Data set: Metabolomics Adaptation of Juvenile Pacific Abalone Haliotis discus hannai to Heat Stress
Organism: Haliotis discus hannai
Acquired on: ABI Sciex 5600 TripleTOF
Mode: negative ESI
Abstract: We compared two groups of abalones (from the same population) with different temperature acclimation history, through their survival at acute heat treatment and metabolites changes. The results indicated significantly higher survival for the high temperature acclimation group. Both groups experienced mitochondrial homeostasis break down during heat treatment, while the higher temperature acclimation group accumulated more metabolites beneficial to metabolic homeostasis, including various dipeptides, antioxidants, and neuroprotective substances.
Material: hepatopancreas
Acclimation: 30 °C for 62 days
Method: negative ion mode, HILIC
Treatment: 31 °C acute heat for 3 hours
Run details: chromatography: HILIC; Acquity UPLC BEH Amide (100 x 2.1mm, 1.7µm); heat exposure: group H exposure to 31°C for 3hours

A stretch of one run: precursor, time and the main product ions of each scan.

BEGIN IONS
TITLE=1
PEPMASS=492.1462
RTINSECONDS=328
45.9931 2
58.0303 2
61.9902 100
112.0419 2
113.0273 7
124.0090 5
126.0565 2
135.0323 12
166.0406 2
173.0430 7
183.0782 7
184.0625 2
243.0997 10
246.0181 2
257.1198 2
365.0485 2
375.1758 2
380.1654 2
383.1111 2
386.2229 2
429.1446 7
449.1839 5
END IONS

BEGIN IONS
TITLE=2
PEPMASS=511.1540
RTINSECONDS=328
59.0140 10
61.9880 2
92.0226 2
113.0258 2
135.0291 85
141.0219 2
157.0131 6
204.9717 4
243.0997 2
246.9823 4
264.9734 2
286.9816 4
289.0518 10
346.9350 4
349.0637 2
429.1213 23
433.3089 2
449.3000 2
451.1040 40
451.3279 100
452.3973 2
493.2119 4
END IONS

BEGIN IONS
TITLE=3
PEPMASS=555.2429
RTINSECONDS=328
61.9869 100
63.0503 9
124.0075 21
135.0225 10
243.1062 21
246.9779 10
286.9840 21
289.0470 10
315.0770 10
328.9816 51
340.1265 9
347.0057 9
352.9419 10
368.9683 21
410.9800 21
429.1184 10
450.9817 10
451.1040 21
451.3428 41
495.0581 10
511.2412 10
519.0781 21
END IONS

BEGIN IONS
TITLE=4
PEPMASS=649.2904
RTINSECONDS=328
61.9869 86
89.0250 86
97.0255 86
99.0053 86
108.0237 86
124.0435 86
126.0597 86
129.0338 86
130.0479 86
141.0202 100
145.0657 86
151.0450 86
155.9741 86
156.9972 86
173.0596 86
204.0814 100
328.9943 100
390.0963 86
397.1333 86
429.1038 86
436.2597 86
631.2025 100
END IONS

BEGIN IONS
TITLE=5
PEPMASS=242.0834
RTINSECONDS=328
59.0150 50
61.9880 50
68.9967 43
79.9564 43
80.9648 43
89.0542 43
95.0164 43
96.9577 43
99.9977 43
106.9847 43
109.0426 43
114.9688 43
118.0022 43
124.0090 100
130.0494 43
134.0396 43
136.0089 43
142.0065 43
151.9877 43
159.9728 100
166.0261 43
180.0616 43
END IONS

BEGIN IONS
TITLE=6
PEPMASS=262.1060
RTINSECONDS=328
55.0152 50
58.0303 50
61.9913 100
74.0191 50
82.0241 43
83.0173 50
84.0513 43
91.0304 43
92.0482 43
96.9936 43
99.0080 50
100.0399 50
111.0075 43
114.0545 43
117.0379 43
129.9934 43
138.0966 43
140.0306 43
141.0702 43
144.0737 43
154.9560 43
180.0654 100
END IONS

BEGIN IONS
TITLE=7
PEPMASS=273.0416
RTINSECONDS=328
59.0139 15
59.9841 3
74.0276 3
80.9623 3
82.9763 6
85.0307 3
87.0066 3
89.0250 3
94.0299 3
96.9604 3
97.0670 3
100.0806 3
101.0177 3
106.9804 3
113.0228 3
114.9628 3
125.0723 3
188.9389 100
190.9493 3
206.9461 3
228.9214 3
256.0459 6
END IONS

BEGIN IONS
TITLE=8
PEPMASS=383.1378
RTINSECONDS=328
59.0204 67
65.9986 29
71.0156 29
78.9168 29
83.0148 33
89.0263 29
103.0448 29
110.0471 29
111.0474 29
113.0273 100
125.1619 29
128.0189 29
131.0562 29
134.0331 29
141.0168 29
152.9960 29
158.0342 29
165.0443 29
173.0521 33
175.0675 29
190.0183 29
301.0651 33
END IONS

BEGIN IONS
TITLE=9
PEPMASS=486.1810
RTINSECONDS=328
45.9921 10
61.9891 100
62.9866 10
89.0210 11
101.0234 10
125.0330 10
135.0339 10
141.0135 10
145.0487 10
151.0467 10
158.0077 10
174.0722 10
179.1124 10
188.9409 10
228.9384 11
242.9155 10
260.0257 10
272.2048 10
277.9243 10
401.8547 23
442.1585 11
486.1867 11
END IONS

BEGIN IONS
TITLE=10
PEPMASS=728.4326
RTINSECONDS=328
169.0163 43
170.0409 43
246.9844 100
274.1117 43
289.0659 43
311.1628 43
328.9712 43
343.1888 43
352.9496 43
386.1039 43
386.3939 43
400.8665 43
416.1497 43
439.2114 43
451.0889 43
482.8860 50
486.1340 43
498.4594 43
564.8732 100
646.8683 100
698.3834 100
710.3705 50
END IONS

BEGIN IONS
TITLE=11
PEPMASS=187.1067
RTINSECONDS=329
45.0006 50
46.9953 43
67.0542 43
71.0511 43
89.0157 43
95.0945 43
97.0712 50
99.0598 43
114.9688 43
123.0827 100
125.1021 100
145.0978 43
END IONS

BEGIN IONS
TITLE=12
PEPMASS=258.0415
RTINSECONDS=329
41.0022 29
59.0139 33
79.9564 100
80.9623 33
83.0506 29
93.9659 29
96.9687 29
126.0044 29
129.0577 29
137.0204 29
137.9844 67
145.0978 29
174.9912 29
188.9370 29
196.0572 33
197.9508 29
240.0243 29
END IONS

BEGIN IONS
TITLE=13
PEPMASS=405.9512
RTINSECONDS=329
59.0139 100
116.9786 21
126.0091 21
132.0346 21
140.9034 21
141.0151 50
142.9878 21
144.9742 21
158.9613 21
162.0502 21
162.9800 21
187.9589 21
192.0305 21
192.2253 21
193.0953 21
200.9476 21
207.0633 21
240.9701 25
241.9615 25
294.8890 50
334.8829 25
400.8721 100
END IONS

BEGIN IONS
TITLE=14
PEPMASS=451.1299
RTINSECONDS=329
59.0139 17
113.0228 3
135.0323 7
141.0168 10
157.0112 17
170.0446 3
182.9868 3
188.9389 7
204.9696 100
225.1608 7
229.0341 3
246.9800 78
267.0728 3
268.9685 3
270.9427 10
286.9672 76
289.0516 29
297.0213 3
328.9967 3
349.0819 7
367.2614 7
433.3175 17
END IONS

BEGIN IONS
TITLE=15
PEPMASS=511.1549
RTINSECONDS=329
59.0139 7
92.0253 2
99.0039 5
113.0258 5
135.0323 82
141.0201 10
143.0029 2
157.0147 10
204.9716 17
229.0299 2
246.9800 5
264.9755 5
270.9334 2
286.9863 5
289.0564 43
346.9348 2
349.0740 5
368.9709 2
387.2010 2
429.1211 57
451.1068 100
451.3336 39
END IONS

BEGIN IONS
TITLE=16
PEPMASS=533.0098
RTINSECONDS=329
59.0128 8
61.9902 4
80.9130 4
113.0213 4
135.0339 8
141.0168 11
142.9945 4
204.9676 26
246.9844 47
251.2519 4
262.8957 4
270.9311 4
286.9696 86
289.0588 11
306.9308 4
327.9448 4
328.9814 100
352.9443 8
368.9736 25
410.9941 8
451.1008 23
451.3426 8
END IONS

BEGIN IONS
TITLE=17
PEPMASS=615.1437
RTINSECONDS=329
59.0150 5
141.0168 11
204.9676 5
227.0563 5
246.9844 11
270.9334 11
286.9696 22
321.0139 5
328.9840 100
344.9249 5
347.7494 5
352.9655 11
368.9817 30
375.8728 5
410.9884 42
434.9455 11
450.9785 16
451.1068 16
490.9205 5
533.1280 5
547.1882 5
571.2874 5
END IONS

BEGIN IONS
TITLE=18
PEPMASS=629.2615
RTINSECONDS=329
59.0161 17
60.9951 17
87.0131 14
99.0039 17
100.9881 14
124.0011 14
141.0168 34
143.0029 17
249.0559 34
286.9744 17
328.9661 17
368.9871 17
400.8693 17
404.9765 51
410.9827 17
420.9827 17
506.8180 17
522.8081 17
523.8594 17
537.1852 17
546.8267 51
569.2101 100
END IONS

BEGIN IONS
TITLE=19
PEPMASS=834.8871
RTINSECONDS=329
59.0118 21
141.0201 50
142.9979 21
249.0604 21
294.9011 21
299.0252 21
316.0504 21
321.0114 21
367.1941 21
404.9652 25
407.9883 21
420.1037 21
431.1204 21
463.3789 21
569.2000 25
588.8223 50
604.8826 25
608.9297 25
629.2090 25
670.8478 75
731.2911 25
752.8625 100
END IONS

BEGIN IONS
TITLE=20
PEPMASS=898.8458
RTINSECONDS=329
59.0118 21
141.0235 25
141.9512 21
143.0181 21
170.0482 21
305.0086 21
328.1026 21
546.8037 21
568.9586 21
588.8223 25
592.2031 21
623.8728 21
628.7825 21
646.9970 21
652.7864 21
674.9196 25
734.7916 25
792.7935 50
800.7866 25
816.7886 100
836.8552 25
839.3329 25
END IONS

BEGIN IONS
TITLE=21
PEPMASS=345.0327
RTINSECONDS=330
59.0139 72
99.0052 9
141.0151 100
164.9775 1
181.0113 1
END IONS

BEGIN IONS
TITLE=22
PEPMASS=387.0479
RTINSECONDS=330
59.0139 34
141.0168 100
END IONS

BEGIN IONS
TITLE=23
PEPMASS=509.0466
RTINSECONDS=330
59.0128 9
99.0052 2
141.0134 100
170.0427 2
181.0151 7
188.9428 2
223.0213 17
246.9800 2
263.0096 9
270.9427 2
286.9839 2
305.0306 3
310.9521 2
327.0038 2
328.9814 4
345.0136 6
392.9378 2
402.8695 2
506.8369 2
END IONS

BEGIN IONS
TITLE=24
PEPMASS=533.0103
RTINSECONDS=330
59.0161 7
80.9206 2
88.0399 2
99.0038 2
113.0213 2
127.9935 2
135.0306 2
141.0151 25
156.9901 2
170.0446 4
181.0076 4
204.9736 12
223.0318 4
246.9800 66
286.9743 64
289.0587 4
328.9814 100
352.9417 9
368.9870 12
410.9827 5
450.9695 4
451.0978 5
END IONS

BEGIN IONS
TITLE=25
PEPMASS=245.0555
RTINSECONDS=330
78.9605 100
96.9756 8
150.9845 1
152.9994 56
171.0098 35
END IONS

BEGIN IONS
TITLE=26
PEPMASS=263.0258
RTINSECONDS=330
59.0139 100
99.0066 4
141.0168 7
END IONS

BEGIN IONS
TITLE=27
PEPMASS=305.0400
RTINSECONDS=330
59.0150 100
83.0109 1
141.0168 25
END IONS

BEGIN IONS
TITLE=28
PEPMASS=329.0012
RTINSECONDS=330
59.0139 100
141.0151 97
164.9811 10
246.9800 10
END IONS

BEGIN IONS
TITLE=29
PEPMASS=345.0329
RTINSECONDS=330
59.0139 84
99.0038 7
141.0151 100
181.0057 2
END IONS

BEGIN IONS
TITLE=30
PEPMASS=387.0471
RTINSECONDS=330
59.0139 33
141.0168 100
END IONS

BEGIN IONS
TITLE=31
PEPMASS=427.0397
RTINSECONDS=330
59.0139 17
99.0052 2
141.0168 100
181.0038 2
223.0150 2
263.0119 1
END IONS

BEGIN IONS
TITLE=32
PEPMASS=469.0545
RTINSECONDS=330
59.0139 8
141.0168 100
223.0192 6
END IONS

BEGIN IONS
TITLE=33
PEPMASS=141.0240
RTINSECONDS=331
59.0161 100
END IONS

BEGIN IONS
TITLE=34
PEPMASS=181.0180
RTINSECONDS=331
59.0139 100
END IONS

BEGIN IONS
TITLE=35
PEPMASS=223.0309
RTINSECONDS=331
59.0150 100
END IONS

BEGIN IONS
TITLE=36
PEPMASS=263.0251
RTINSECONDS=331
59.0139 100
99.0053 3
141.0151 5
147.0697 1
END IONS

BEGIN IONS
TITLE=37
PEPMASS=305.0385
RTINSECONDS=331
59.0150 100
141.0168 28
END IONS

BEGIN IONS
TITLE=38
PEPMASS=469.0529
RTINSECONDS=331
59.0150 10
141.0168 100
223.0213 5
246.9822 1
END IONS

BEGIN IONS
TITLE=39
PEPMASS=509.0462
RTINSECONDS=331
59.0150 13
99.0067 2
141.0151 100
181.0076 10
223.0192 30
246.9822 12
263.0074 8
286.9815 1
305.0160 2
328.9865 7
345.0136 2
352.9470 1
434.9426 1
458.9036 1
506.8401 2
END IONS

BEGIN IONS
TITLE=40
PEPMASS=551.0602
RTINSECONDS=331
59.0139 4
141.0185 100
223.0192 32
305.0209 22
END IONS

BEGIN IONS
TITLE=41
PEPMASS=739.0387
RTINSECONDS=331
141.0151 17
223.0213 4
246.9800 3
305.0209 3
328.9789 20
410.9884 100
492.9871 29
574.9881 16
657.0049 3
END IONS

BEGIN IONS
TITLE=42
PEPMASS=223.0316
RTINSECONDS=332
59.0150 100
END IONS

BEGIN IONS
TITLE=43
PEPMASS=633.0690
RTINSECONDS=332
59.0128 5
141.0151 100
223.0171 47
305.0233 86
328.9814 1
387.0213 30
410.9884 1
469.0318 2
END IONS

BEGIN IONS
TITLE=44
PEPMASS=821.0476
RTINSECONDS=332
59.0150 2
118.0541 2
141.0185 4
246.9822 2
328.9763 16
409.7330 2
410.9856 85
491.4469 2
492.9839 66
532.9788 2
574.9982 100
656.8392 2
656.9941 59
739.0070 18
END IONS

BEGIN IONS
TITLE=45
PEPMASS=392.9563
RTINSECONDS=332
59.0128 16
60.9951 1
61.9913 1
99.0080 3
140.0239 2
141.0201 10
143.0180 3
164.9792 2
186.9583 3
188.9427 18
204.9675 100
219.0163 2
228.2266 2
228.9341 32
246.9865 6
248.9937 2
270.9472 6
286.9695 3
292.9302 3
294.9082 2
310.9346 3
311.1602 2
END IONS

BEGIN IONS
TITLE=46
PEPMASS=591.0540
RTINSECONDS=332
59.0161 8
88.0412 3
100.9866 3
141.0168 100
181.0132 3
217.9901 3
223.0233 27
246.9821 8
263.0118 26
305.0256 15
328.9736 17
345.0109 32
359.0532 5
376.9087 13
387.0294 5
409.0021 8
410.9883 5
427.0042 5
506.8431 5
508.8255 5
546.8331 10
559.8209 5
END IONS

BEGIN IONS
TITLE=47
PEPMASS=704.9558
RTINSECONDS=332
59.0150 6
60.0167 2
61.9924 2
100.9852 3
141.0117 28
218.0067 3
328.9762 3
338.9609 3
368.9680 3
376.8923 11
410.9883 6
436.9464 3
450.9783 3
458.9064 42
498.8923 6
502.9528 3
539.2389 3
540.9110 100
580.8527 3
600.9728 3
622.9077 34
642.7964 6
END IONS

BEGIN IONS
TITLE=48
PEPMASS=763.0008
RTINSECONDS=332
99.0024 3
141.0251 5
170.0427 3
201.0511 3
352.9495 8
410.9911 5
434.9424 40
458.9124 3
477.9729 3
516.9506 55
540.9045 8
577.8658 2
596.0461 2
597.1548 3
598.4399 2
598.8215 3
598.9488 100
599.5439 2
600.1462 2
622.9182 3
636.8459 3
680.9567 62
END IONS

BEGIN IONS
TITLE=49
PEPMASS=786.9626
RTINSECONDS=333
59.0161 4
60.9940 4
99.0094 4
141.0134 33
223.0275 4
352.9759 4
376.9114 8
434.9541 8
458.9124 8
474.9330 8
516.9410 13
540.9077 25
595.2127 4
598.9385 28
606.0200 4
621.9330 4
622.9112 100
637.0516 4
644.8931 4
667.1436 4
680.9787 13
704.9122 79
END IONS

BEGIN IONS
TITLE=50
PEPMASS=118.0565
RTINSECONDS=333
45.0025 14
72.0102 32
74.0264 100
100.9231 14
END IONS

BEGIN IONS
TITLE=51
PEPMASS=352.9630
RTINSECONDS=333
59.0128 1
82.9750 1
124.0074 7
162.9602 1
188.9369 100
206.9521 2
226.9566 1
270.9380 10
294.9010 1
END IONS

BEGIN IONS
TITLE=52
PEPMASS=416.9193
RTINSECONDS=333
56.9954 4
59.0139 8
88.0452 4
99.0066 8
124.0089 8
141.0168 8
170.0317 4
188.9369 83
190.9376 4
196.0257 4
206.9561 8
226.9566 4
228.9298 100
253.1085 4
270.9472 12
272.9541 8
275.0128 4
294.8986 74
310.9371 33
334.8930 75
398.8936 12
400.8804 8
END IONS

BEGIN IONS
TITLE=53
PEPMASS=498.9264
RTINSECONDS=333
59.0171 3
61.9890 3
89.0236 5
124.0074 5
141.0151 8
170.0482 5
171.0190 3
179.0541 3
188.9466 3
228.9298 14
270.9449 8
294.8986 11
310.9321 100
334.9034 60
352.9416 5
374.9115 5
376.9032 5
392.9433 17
398.8880 16
400.8551 8
416.9124 8
439.3349 5
END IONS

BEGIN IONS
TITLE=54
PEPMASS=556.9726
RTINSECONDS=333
59.0117 7
99.0108 3
141.0184 7
171.0282 3
188.9408 3
200.0600 7
204.9695 10
228.9277 3
246.9843 55
270.9426 24
286.9695 85
310.9371 21
328.9864 62
330.9929 7
334.8776 7
352.9468 98
368.9734 100
370.9845 7
392.9377 58
434.9482 32
450.9783 14
474.9330 21
END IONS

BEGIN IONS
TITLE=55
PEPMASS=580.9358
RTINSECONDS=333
59.0204 3
118.0556 3
124.0027 3
141.0168 21
170.0372 3
171.0208 3
252.0432 7
270.9356 7
286.9790 7
310.9321 23
328.9889 13
334.9008 13
352.9389 25
368.9815 13
392.9377 100
398.8880 13
400.8579 7
416.8895 43
434.9511 7
474.9423 27
480.8838 13
498.9017 13
END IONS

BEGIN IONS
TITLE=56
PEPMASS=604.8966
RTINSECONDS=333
59.0128 27
118.0464 14
123.9948 14
141.0184 27
144.9725 14
246.9821 14
277.0510 27
328.9787 41
329.9838 27
334.8905 14
352.9574 14
358.0287 14
358.9813 14
376.9087 14
400.8607 55
410.9825 41
416.9010 68
440.8532 100
460.8954 27
498.9111 55
506.8209 41
522.8625 88
END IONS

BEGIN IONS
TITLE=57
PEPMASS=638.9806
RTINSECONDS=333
99.0136 4
118.0510 4
141.0134 13
173.0391 4
228.9234 4
286.9719 9
310.9247 9
328.9813 57
330.9929 9
352.9442 22
368.9788 27
392.9377 22
410.9797 44
413.0049 9
434.9394 100
450.9723 34
456.9306 9
474.9330 55
516.9570 13
532.9883 9
540.9110 9
556.9484 25
END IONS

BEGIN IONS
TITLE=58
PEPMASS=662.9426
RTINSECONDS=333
59.0150 10
141.0151 15
142.0198 5
310.9396 5
328.9915 10
334.8956 5
335.0319 5
352.9337 15
368.9734 5
376.8787 5
392.9266 27
416.9153 15
434.9453 25
436.9669 10
458.9124 15
474.9392 100
498.8986 39
516.9506 10
518.9528 10
540.9142 10
556.9451 28
580.9272 15
END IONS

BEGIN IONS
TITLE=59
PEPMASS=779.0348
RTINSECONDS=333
59.0139 25
141.0201 50
143.0298 25
329.0068 25
368.9815 50
410.9825 100
451.0111 25
465.0228 50
493.0056 25
498.9111 50
516.9602 25
532.9948 50
575.0182 50
580.9170 25
598.9419 25
614.9888 100
615.1108 25
634.9004 25
652.8041 25
656.8929 25
697.0134 75
734.7951 50
END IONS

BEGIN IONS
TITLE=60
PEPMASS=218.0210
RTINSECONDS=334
60.0200 10
61.9902 11
65.9985 10
71.0191 10
72.0341 10
74.0240 11
79.9589 57
80.9610 11
93.9713 34
94.9807 100
95.9625 11
100.9386 10
102.9492 11
105.8814 10
110.0191 11
112.0448 10
116.9648 34
118.9766 10
121.9860 11
124.0074 98
125.0392 10
143.9742 23
END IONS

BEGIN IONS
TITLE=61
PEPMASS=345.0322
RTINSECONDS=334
59.0139 70
99.0052 7
141.0168 100
END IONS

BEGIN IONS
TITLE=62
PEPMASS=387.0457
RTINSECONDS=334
59.0128 41
141.0168 100
END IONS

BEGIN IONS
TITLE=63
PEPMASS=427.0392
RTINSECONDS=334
59.0171 20
99.0080 2
124.0105 2
141.0168 100
181.0151 3
218.0067 4
223.0254 2
244.9962 1
246.9821 3
277.0744 1
286.0703 1
302.9357 1
337.0826 1
400.8692 5
402.8524 1
END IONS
